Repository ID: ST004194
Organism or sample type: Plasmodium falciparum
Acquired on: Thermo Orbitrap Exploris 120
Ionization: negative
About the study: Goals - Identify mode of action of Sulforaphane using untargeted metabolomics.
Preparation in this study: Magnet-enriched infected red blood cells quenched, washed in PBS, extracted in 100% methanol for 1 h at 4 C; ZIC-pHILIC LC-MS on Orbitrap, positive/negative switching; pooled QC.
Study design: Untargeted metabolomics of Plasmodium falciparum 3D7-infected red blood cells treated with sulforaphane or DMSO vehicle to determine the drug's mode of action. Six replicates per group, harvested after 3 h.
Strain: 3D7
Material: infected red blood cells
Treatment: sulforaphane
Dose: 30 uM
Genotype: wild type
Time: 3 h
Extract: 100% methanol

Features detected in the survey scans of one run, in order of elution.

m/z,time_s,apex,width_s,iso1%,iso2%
857.561,608,7.6e4,14,-,-
354.032,608,6.3e4,9,-,-
191.056,609,5.1e5,16,8,-
167.021,609,1.9e5,11,-,-
774.481,609,9.4e4,37,35,-
173.093,609,7.8e4,10,-,-
516.231,610,9.2e4,12,-,-
616.372,610,6.3e4,51,-,-
392.158,610,6.0e4,16,-,-
290.088,611,3.7e5,13,14,-
631.393,611,3.5e5,15,38,-
115.004,612,4.1e5,21,-,-
617.356,612,2.5e5,31,-,-
244.167,612,1.7e5,11,-,-
229.083,612,7.1e4,26,-,-
459.257,613,1.7e5,14,20,-
630.274,613,1.6e5,12,26,-
245.078,613,2.2e5,13,-,-
303.083,613,2.2e5,28,13,-
275.088,613,1.5e5,15,-,-
228.099,614,2.7e5,12,-,-
557.144,614,1.2e5,11,-,-
273.073,614,9.5e4,12,-,-
140.986,614,9.2e4,72,-,-
318.077,614,7.3e4,15,-,-
759.559,614,5.9e4,48,-,-
228.051,615,2.6e5,15,13,-
211.001,615,1.3e5,14,-,-
843.176,615,1.1e5,10,31,-
663.338,615,9.9e4,14,36,-
457.248,615,8.9e4,11,-,-
358.209,615,8.7e4,17,-,-
73.568,616,4.9e5,5,-,-
424.033,616,1.3e5,16,-,-
368.038,616,1.2e5,13,-,-
568.280,616,8.1e4,10,-,-
93.020,616,7.8e4,12,-,-
637.152,616,6.3e4,8,-,-
471.263,616,6.2e4,16,-,-
134.895,617,6.5e5,5,-,-
795.434,617,5.0e5,4,46,-
195.906,617,4.3e5,4,-,-
117.929,617,3.4e5,5,-,-
445.981,617,3.1e5,5,-,-
272.883,617,2.7e5,5,-,-
647.242,617,2.6e5,5,-,-
485.160,617,1.7e5,5,-,-
136.892,617,1.7e5,10,-,-
278.981,617,1.6e5,5,-,-
192.911,617,1.0e5,5,-,-
275.054,618,6.8e4,10,-,-
444.033,618,5.9e4,11,-,-
693.119,619,1.1e5,10,-,-
653.140,619,7.7e4,14,-,-
1031.147,619,7.2e4,12,-,-
874.193,620,1.6e5,22,-,-
798.393,620,1.1e5,14,46,-
1009.165,621,4.4e5,13,36,14
761.083,621,6.7e4,16,-,-
578.010,621,6.2e4,24,-,-
1001.354,622,1.1e5,16,56,-
888.270,622,9.3e4,19,-,-
835.634,623,1.4e5,10,56,-
408.011,623,6.3e4,11,-,-
933.134,623,5.7e4,10,-,-
143.035,623,2.9e5,22,-,-
601.077,623,7.1e4,18,-,-
73.679,624,2.2e5,16,-,-
760.079,624,2.0e5,22,-,-
932.632,624,1.3e5,8,-,-
969.186,624,1.2e5,25,-,-
558.065,624,1.1e5,15,-,-
110.408,624,8.4e4,12,-,-
1012.633,624,8.0e4,12,-,-
768.649,624,7.2e4,16,-,-
345.141,624,6.4e4,19,-,-
662.603,625,4.4e5,15,-,-
549.296,625,1.2e5,21,35,-
888.772,625,7.8e4,17,-,-
110.463,625,6.6e4,11,-,-
1004.647,626,4.0e5,14,79,-
191.020,626,2.3e5,26,-,-
662.139,626,1.4e5,17,-,-
662.131,626,1.2e5,9,-,-
1001.856,626,1.1e5,16,-,-
997.650,626,5.7e4,11,-,-
767.646,627,2.3e5,19,71,-
702.080,627,9.0e4,22,-,-
99.045,627,7.5e4,20,-,-
93.020,627,7.1e4,12,-,-
134.895,628,1.2e5,5,-,-
562.036,629,2.1e5,25,23,-
718.059,629,7.4e4,20,-,-
314.034,629,6.7e4,12,-,-
873.190,630,3.9e5,25,-,-
898.158,630,2.2e5,7,70,-
330.077,630,5.9e4,20,-,-
684.085,631,5.5e5,23,25,-
488.236,631,5.3e5,15,21,-
566.604,631,8.0e4,11,51,-
248.033,631,7.7e4,15,-,-
724.078,632,6.2e4,22,-,-
134.895,633,2.6e5,4,-,-
795.433,633,1.7e5,14,-,-
117.929,633,1.4e5,5,-,-
143.916,633,1.3e5,17,-,-
909.149,633,7.4e4,9,-,-
230.022,633,6.4e4,9,-,-
548.312,633,3.8e5,68,30,-
469.064,633,6.8e4,13,-,-
93.020,633,6.7e4,4,-,-
611.367,634,7.4e4,11,-,-
224.056,634,7.2e4,17,-,-
159.030,635,1.3e5,16,-,-
533.106,635,9.2e4,11,-,-
377.142,635,5.8e4,15,-,-
412.032,636,5.7e5,13,13,-
683.435,636,1.4e5,12,36,-
682.193,636,9.7e4,11,37,-
531.255,636,9.1e4,22,-,-
400.032,636,8.0e4,10,-,-
430.042,636,7.9e4,14,-,-
778.189,636,6.1e4,16,-,-
373.209,637,4.6e5,16,16,-
329.124,637,1.4e5,32,-,-
448.230,637,1.1e5,31,-,-
555.088,637,1.1e5,11,-,-
618.359,637,1.1e5,17,-,-
493.087,637,1.0e5,8,-,-
256.095,638,7.8e4,11,-,-
206.047,639,6.2e4,18,-,-
95.980,640,1.2e5,95,-,-
93.020,640,8.7e4,13,-,-
203.056,640,8.0e4,5,-,-
350.103,640,6.5e4,13,-,-
195.044,640,5.8e4,13,-,-
171.006,641,2.1e5,12,-,-
172.958,641,1.5e5,13,-,-
745.515,641,9.3e4,16,61,-
135.971,641,5.7e4,81,-,-
318.096,642,3.1e5,11,-,-
423.030,643,1.9e5,16,-,-
164.035,643,1.4e5,30,-,-
685.069,643,1.3e5,10,-,-
267.072,643,1.1e5,12,-,-
369.121,643,8.1e4,11,-,-
653.184,643,7.0e4,5,-,-
245.089,643,6.4e4,14,-,-
132.868,643,5.8e4,18,-,-
173.045,644,3.1e5,31,-,-
363.023,644,1.8e5,15,-,-
362.120,644,7.3e4,11,-,-
243.046,644,6.8e4,8,-,-
121.029,644,3.6e5,76,-,-
195.057,644,1.0e5,15,-,-
438.174,644,7.5e4,6,-,-
844.181,644,6.9e4,11,-,-
175.061,645,1.2e5,19,-,-
419.204,645,7.7e4,13,-,-
351.177,645,5.9e4,8,-,-
475.255,646,4.8e5,13,24,-
203.054,646,3.4e5,12,-,-
392.160,646,2.1e5,10,-,-
647.387,646,1.9e5,17,42,-
377.130,646,1.4e5,12,-,-
350.040,646,1.2e5,16,-,-
363.151,646,9.2e4,7,-,-
221.052,646,8.3e4,11,-,-
563.179,646,8.0e4,10,-,-
346.114,646,7.4e4,14,-,-
271.037,646,6.9e4,10,-,-
257.078,646,6.9e4,16,-,-
95.976,646,6.7e4,22,-,-
163.061,647,2.3e5,25,-,-
218.067,647,2.0e5,11,-,-
279.049,647,7.9e4,10,-,-
385.132,647,6.9e4,10,-,-
198.077,647,5.9e4,49,-,-
510.125,648,1.1e5,11,-,-
289.068,648,8.7e4,12,-,-
487.295,649,4.2e5,13,-,-
302.099,649,3.1e5,12,13,-
517.164,649,3.0e5,15,18,14
510.138,649,1.6e5,12,-,-
539.146,649,1.4e5,15,-,-
245.043,649,8.4e4,9,-,-
277.060,649,6.1e4,15,-,-
244.067,650,4.0e5,15,-,-
355.105,650,2.1e5,13,-,-
984.581,650,1.4e5,12,-,-
306.091,650,1.2e5,15,-,-
578.121,650,9.9e4,10,-,-
181.077,650,8.4e4,9,-,-
195.906,651,4.9e5,5,-,-
666.072,651,3.2e5,4,-,-
143.916,651,3.2e5,4,-,-
306.041,651,3.0e5,4,-,-
795.433,651,2.7e5,5,43,-
325.991,651,2.7e5,5,-,-
384.119,651,2.6e5,12,-,-
